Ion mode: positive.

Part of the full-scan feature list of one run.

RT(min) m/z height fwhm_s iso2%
7.28 272.881 8.1e0 12 -
7.29 124.960 1.4e1 15 -
7.29 146.959 1.0e1 12 -
7.29 159.971 9.4e0 8 -
7.29 236.946 7.1e0 14 -
7.31 480.679 1.0e1 9 -
7.31 183.962 8.1e0 6 -
7.31 322.992 6.1e0 8 -
7.33 185.993 1.3e1 7 -
7.33 100.229 5.0e0 8 -
7.35 184.925 1.7e1 15 -
7.35 308.094 1.1e1 10 -
7.35 126.970 1.1e1 36 -
7.35 298.854 1.0e1 9 -
7.35 102.964 7.1e0 13 -
7.35 504.688 6.1e0 9 -
7.36 109.970 1.7e1 17 -
7.36 185.988 1.2e1 14 -
7.36 496.170 3.0e0 8 -
7.38 159.963 1.2e1 7 -
7.41 185.923 1.4e1 9 -
7.41 149.939 1.2e1 20 -
7.41 100.411 6.1e0 9 -
7.41 490.691 4.1e0 16 -
7.43 267.896 1.5e1 16 -
7.43 158.006 1.3e1 24 -
7.43 272.869 5.6e0 8 -
7.43 269.869 3.0e0 7 -
7.45 250.857 9.1e0 8 -
7.48 102.011 6.7e0 10 -
7.48 195.997 4.6e0 9 -
7.52 108.963 1.9e1 60 -
7.52 245.889 1.1e1 6 -
7.53 281.047 8.1e0 8 -
7.55 295.883 1.3e1 4 -
7.57 128.955 1.9e1 15 -
7.57 153.960 1.8e1 13 -
7.57 135.973 1.7e1 17 -
7.57 118.964 1.3e1 17 -
7.57 186.922 1.0e1 12 -
7.57 479.665 5.1e0 6 -
7.58 303.865 1.3e1 8 -
7.58 102.510 9.1e0 7 -
7.58 942.341 7.1e0 6 -
7.60 179.072 1.0e1 11 -
7.60 111.978 6.1e0 5 -
7.62 153.130 9.1e0 13 -
7.62 171.147 8.1e0 16 -
7.62 527.721 3.0e0 10 -
7.63 128.034 7.1e0 18 -
7.63 633.218 4.1e0 9 -
7.65 250.863 1.0e1 9 -
7.65 100.127 5.1e0 15 -
7.65 993.302 4.1e0 9 -
7.67 109.968 1.8e1 22 -
7.69 124.959 1.2e1 7 -
7.69 313.903 1.0e1 11 -
7.69 223.987 7.1e0 12 -
7.70 153.963 1.5e1 17 -
7.70 267.902 1.3e1 12 -
7.70 159.968 1.1e1 13 -
7.70 155.974 7.9e0 10 -
7.70 109.512 5.8e0 15 -
7.70 149.023 5.1e0 15 -
7.70 448.778 4.1e0 7 -
7.70 330.868 3.7e0 9 -
7.72 110.971 1.3e1 8 -
7.72 161.968 1.0e1 16 -
7.72 149.986 7.9e0 10 -
7.72 443.768 6.1e0 6 -
7.72 106.909 5.1e0 7 -
7.74 146.960 7.1e0 12 -
7.74 163.968 7.1e0 6 -
7.74 223.067 6.1e0 15 -
7.74 242.888 5.1e0 14 -
7.75 100.955 1.3e1 6 -
7.75 100.883 4.4e0 7 -
7.77 142.992 2.0e1 14 -
7.77 185.923 1.7e1 14 -
7.82 179.995 9.1e0 8 -
7.82 185.981 8.7e0 5 -
7.82 252.861 7.9e0 5 -
7.86 119.956 1.5e1 13 -
7.86 112.014 1.3e1 7 -
7.86 297.091 1.3e1 5 -
7.86 498.170 5.1e0 8 -
7.87 155.968 9.1e0 9 -
7.87 153.128 8.8e0 13 -
7.89 179.066 7.1e0 12 -
7.89 284.907 5.1e0 11 -
7.89 118.962 5.1e0 4 -
7.91 291.894 9.2e0 8 -
7.92 102.508 1.6e1 34 -
7.92 126.967 1.2e1 13 -
7.92 149.933 9.5e0 10 -
7.94 405.763 7.1e0 7 -
7.94 102.011 5.9e0 5 -
7.96 211.428 7.1e0 8 -
7.96 100.276 4.6e0 6 -
7.97 145.927 1.3e1 7 -
7.99 391.289 1.1e1 9 -
8.01 181.925 1.6e1 12 -
8.01 109.514 5.5e0 16 -
8.03 178.991 2.0e1 11 -
8.03 480.670 8.1e0 11 -
8.04 243.891 1.8e1 4 -
8.04 259.849 5.1e0 8 -
8.04 322.993 5.1e0 12 -
8.06 185.926 1.8e1 14 -
8.06 285.913 5.1e0 8 -
8.08 146.956 1.5e1 7 -
8.08 211.426 5.1e0 8 -
8.09 267.898 1.5e1 18 -
8.09 112.956 1.5e1 10 -
8.09 286.853 6.1e0 19 -
8.09 961.335 6.1e0 8 -
8.09 155.960 5.2e0 13 -
8.11 252.856 1.0e1 8 -
8.11 161.969 7.1e0 10 -
8.11 308.889 4.1e0 10 -
8.13 108.964 2.0e1 9 -
8.13 130.969 1.4e1 17 -
8.14 286.853 6.1e0 19 -
8.14 101.728 4.1e0 9 -
8.16 111.520 1.1e1 17 -
8.16 153.127 1.0e1 5 -
8.16 211.431 8.1e0 9 -
8.16 103.962 8.0e0 11 -
8.18 185.988 1.1e1 12 -
8.18 202.422 3.0e0 9 -
8.20 118.960 1.2e1 21 -
8.20 308.095 6.1e0 6 -
8.20 103.966 6.1e0 17 -
8.21 159.967 1.2e1 6 -
8.21 257.846 9.1e0 13 -
8.21 481.671 6.1e0 8 -
8.25 245.889 1.2e1 13 -
8.25 144.971 1.1e1 10 -
8.25 223.987 1.0e1 13 -
8.26 184.927 1.6e1 53 -
8.26 147.953 1.5e1 11 -
8.26 183.921 1.0e1 9 -
8.28 124.959 1.5e1 30 -
8.28 126.968 1.2e1 6 -
8.28 111.970 6.1e0 7 -
8.30 178.990 1.8e1 6 -
8.30 161.972 8.1e0 13 -
8.31 223.992 1.3e1 10 -
8.31 124.962 1.1e1 15 -
8.31 236.943 6.2e0 8 -
8.33 158.006 1.8e1 11 -
8.33 308.087 7.1e0 8 -
8.33 502.693 5.1e0 7 -
8.35 391.279 1.4e1 6 -
8.35 234.099 9.1e0 7 -
8.35 255.859 7.1e0 7 -
8.35 179.075 5.1e0 6 -
8.37 128.950 1.9e1 7 -
8.37 281.050 9.1e0 13 -
8.37 165.990 5.1e0 9 -
8.38 100.962 1.8e1 12 -
8.38 171.147 8.1e0 9 -
8.38 489.667 6.1e0 9 -
8.40 142.990 1.8e1 13 -
8.40 250.865 1.5e1 9 -
8.40 245.882 1.2e1 6 -
8.40 100.455 5.1e0 7 -
8.40 127.969 4.1e0 8 -
8.42 156.990 1.5e1 10 -
8.42 287.848 1.1e1 7 -
8.42 159.966 1.0e1 19 -
8.42 202.920 3.0e0 5 -
8.43 118.961 1.1e1 6 -
8.43 408.989 8.1e0 9 -
8.43 188.980 7.7e0 13 -
8.43 306.891 6.1e0 6 -
8.45 146.960 6.1e0 13 -
8.45 945.370 6.1e0 16 -
8.47 195.993 4.1e0 12 -
8.48 108.516 1.5e1 25 -
8.48 252.863 6.6e0 7 -
8.50 151.979 5.1e0 15 -
8.52 100.958 1.7e1 20 -
8.52 130.968 1.7e1 10 -
8.54 156.993 1.7e1 5 -
8.55 102.506 1.5e1 39 -
8.55 304.849 7.8e0 7 -
8.57 124.960 1.1e1 6 -
8.57 128.031 9.7e0 21 -
8.59 126.967 1.9e1 7 -
8.59 297.084 1.6e1 16 -
8.59 153.959 1.5e1 9 -
8.59 313.896 1.0e1 15 -
8.59 328.857 7.1e0 7 -
8.60 185.920 1.3e1 19 -
8.60 100.323 5.1e0 7 -
8.62 158.002 1.5e1 13 -
8.62 176.962 6.1e0 8 -
8.64 178.991 2.0e1 27 -
8.64 128.952 1.7e1 10 -
8.64 555.246 1.6e1 5 -
8.64 293.881 1.3e1 11 -
8.64 335.077 8.2e0 7 -
8.65 291.895 1.1e1 13 -
8.65 102.085 7.1e0 5 -
8.67 119.960 1.6e1 45 -
8.69 185.928 1.9e1 8 -
8.69 112.957 1.8e1 28 -
8.69 109.969 1.3e1 12 -
8.71 101.090 8.1e0 9 -
8.71 190.922 5.1e0 11 -
8.71 100.146 4.1e0 8 -
8.72 208.944 3.0e0 5 -
8.74 295.892 7.1e0 9 -
8.74 109.512 5.1e0 11 -
8.77 245.882 1.6e1 9 -
8.77 153.962 1.4e1 21 -
8.77 174.955 5.1e0 8 -
8.79 241.884 1.5e1 7 -
8.79 133.931 5.1e0 9 -
8.82 124.960 1.4e1 10 -
8.82 253.858 6.1e0 12 -
8.82 440.777 3.2e0 10 -
8.84 291.891 1.4e1 12 -
8.84 153.127 1.1e1 19 -
8.84 103.962 1.0e1 24 -
8.86 128.951 1.4e1 11 -
8.86 185.988 1.2e1 7 -
8.86 195.995 7.0e0 6 -
8.88 124.964 1.1e1 11 -
8.88 146.956 6.7e0 8 -
8.88 289.828 4.1e0 8 -
8.89 130.966 1.8e1 17 -
8.89 185.924 1.7e1 28 -
8.89 189.928 9.1e0 10 -
8.91 100.065 4.5e0 8 -
8.93 112.962 1.8e1 13 -
8.93 130.969 1.6e1 10 -
8.93 158.006 1.3e1 7 -
8.94 100.216 3.0e0 9 -
8.96 142.989 2.0e1 10 -
8.96 183.926 1.3e1 13 -
8.96 266.889 6.1e0 8 -
8.98 177.058 8.1e0 7 -
8.98 406.211 4.1e0 4 -
8.99 369.172 1.9e1 5 -
8.99 281.102 1.9e1 10 -
8.99 114.973 1.6e1 12 -
8.99 176.962 6.1e0 8 -
8.99 481.668 5.1e0 11 -
9.01 109.973 1.3e1 18 -
9.01 202.990 1.1e1 12 -
9.01 425.136 1.1e1 15 -
9.01 101.072 8.1e0 8 -
9.01 415.130 5.2e0 14 -
9.03 184.924 1.1e1 11 -
9.05 128.955 1.6e1 11 -
9.05 159.967 8.1e0 14 -
9.05 161.965 7.2e0 11 -
9.08 467.223 1.9e1 13 -
9.08 313.906 1.3e1 7 -
9.08 582.251 3.0e0 9 -
9.10 241.888 1.3e1 17 -
9.10 185.982 9.7e0 11 -
9.11 126.969 1.2e1 18 -
9.11 293.029 8.1e0 10 -
9.13 182.958 1.9e1 11 -
9.13 790.390 1.5e1 6 -
9.13 195.991 6.1e0 11 -
9.13 163.071 5.9e0 7 -
9.15 109.969 1.3e1 14 -
9.15 263.891 5.1e0 10 -
9.15 390.919 4.1e0 11 -
9.16 369.165 1.8e1 11 -
9.16 241.883 1.4e1 13 -
9.16 161.970 1.1e1 6 -
9.18 128.951 1.9e1 6 -
9.18 174.961 9.1e0 12 -
9.18 111.967 6.1e0 19 -
9.20 130.964 1.3e1 5 -
9.20 244.894 1.2e1 9 -
9.20 121.959 5.4e0 6 -
9.22 112.963 1.9e1 7 -
9.22 181.927 1.5e1 8 -
9.22 147.934 1.3e1 4 -
9.22 144.964 8.1e0 13 -
9.22 223.998 8.1e0 9 -
9.22 298.086 7.3e0 8 -
9.22 165.981 4.1e0 11 -
9.23 155.005 8.1e0 11 -
9.25 153.957 1.5e1 6 -
9.25 189.928 1.1e1 12 -
9.27 109.513 7.1e0 9 -
9.27 100.286 6.1e0 8 -
9.28 297.087 1.6e1 9 -
9.28 185.988 1.1e1 6 -
9.28 111.522 7.1e0 9 -
9.30 298.860 9.1e0 11 -
9.32 250.867 1.9e1 8 -
9.32 153.126 1.0e1 8 -
9.32 236.938 6.1e0 16 -
9.32 100.457 4.4e0 6 -
9.33 178.994 1.7e1 27 -
9.33 147.951 1.4e1 4 -
9.35 306.897 1.1e1 15 -
9.35 103.963 7.1e0 5 -
9.37 300.861 9.1e0 6 -
9.37 444.746 6.1e0 6 -
9.39 272.891 1.0e1 11 -
9.39 118.959 6.1e0 14 -
9.39 101.457 4.3e0 7 -
9.40 184.928 1.8e1 48 -
9.42 112.960 1.8e1 9 -
9.42 195.994 5.1e0 11 -
9.44 124.960 1.2e1 33 -
9.44 189.923 8.1e0 13 -
9.44 111.960 4.1e0 7 -
9.45 128.954 1.6e1 18 -
9.45 159.967 1.3e1 4 -
9.45 291.888 1.1e1 10 -
9.45 119.956 1.1e1 7 -
9.45 153.127 9.1e0 13 -
9.47 108.966 1.3e1 9 -
9.47 103.957 6.1e0 8 -
9.47 112.519 3.0e0 8 -
9.50 252.862 9.1e0 9 -
9.52 223.987 1.1e1 7 -
9.52 101.072 6.1e0 8 -
9.56 155.975 5.9e0 9 -
9.57 241.883 1.5e1 12 -
9.57 130.963 1.0e1 14 -
9.59 284.910 5.4e0 8 -
9.61 313.907 1.2e1 10 -
9.61 102.008 7.2e0 11 -
9.62 250.865 1.6e1 7 -
9.62 144.959 7.5e0 13 -
9.68 103.963 1.1e1 23 -
9.68 211.430 9.1e0 14 -
9.68 155.970 7.1e0 6 -
9.69 281.052 9.1e0 9 -
9.69 100.236 7.1e0 11 -
9.69 100.342 4.1e0 5 -
9.71 119.959 1.7e1 11 -
9.71 102.507 1.5e1 40 -
9.71 108.964 1.2e1 10 -
9.71 250.870 1.0e1 17 -
9.71 284.919 7.1e0 9 -
9.73 223.984 1.0e1 7 -
9.74 121.953 5.1e0 13 -
9.74 283.856 4.1e0 6 -
9.76 293.886 9.1e0 6 -
9.76 102.010 7.9e0 9 -
9.76 255.856 6.1e0 6 -
9.78 256.859 5.9e0 9 -
9.79 245.885 1.4e1 18 -
9.79 285.911 5.1e0 7 -
9.79 621.266 5.1e0 5 -
9.81 250.863 8.5e0 9 -
9.81 100.121 6.1e0 7 -
9.81 209.185 5.1e0 6 -
9.83 156.980 1.3e1 11 -
9.83 155.966 9.1e0 13 -
9.85 112.955 1.8e1 26 -
9.85 153.961 1.7e1 11 -
9.85 165.990 6.1e0 9 -
9.88 135.968 1.7e1 9 -
9.90 181.931 1.1e1 6 -
9.90 244.894 6.1e0 6 -
9.91 112.959 1.8e1 14 -
9.91 108.962 1.5e1 24 -
9.91 211.430 9.1e0 8 -
9.93 126.964 1.2e1 7 -
9.93 111.975 4.3e0 7 -
9.95 295.889 1.1e1 11 -
9.96 146.962 1.0e1 6 -
9.96 102.092 9.7e0 15 -
9.96 153.131 8.1e0 7 -
9.98 181.926 1.1e1 9 -
10.00 223.987 8.1e0 7 -
10.01 236.936 3.0e0 8 -
10.03 142.991 1.7e1 8 -
10.03 178.993 1.4e1 14 -
10.03 297.091 1.3e1 6 -
10.03 149.938 8.4e0 7 -
10.03 159.972 7.1e0 4 -
10.05 153.962 1.2e1 4 -
10.05 128.031 8.1e0 5 -
10.05 223.069 6.1e0 7 -
10.07 102.962 6.1e0 12 -
10.08 179.068 6.1e0 4 -
10.08 192.180 3.0e0 7 -
10.12 223.992 1.3e1 10 -
10.12 209.192 1.0e1 5 -
10.13 297.241 1.9e1 8 -
10.13 119.959 1.5e1 15 -
10.13 159.966 1.4e1 16 -
10.13 147.953 1.2e1 8 -
10.15 318.300 7.1e0 12 -
10.15 174.957 5.1e0 7 -
10.15 400.795 4.1e0 7 -
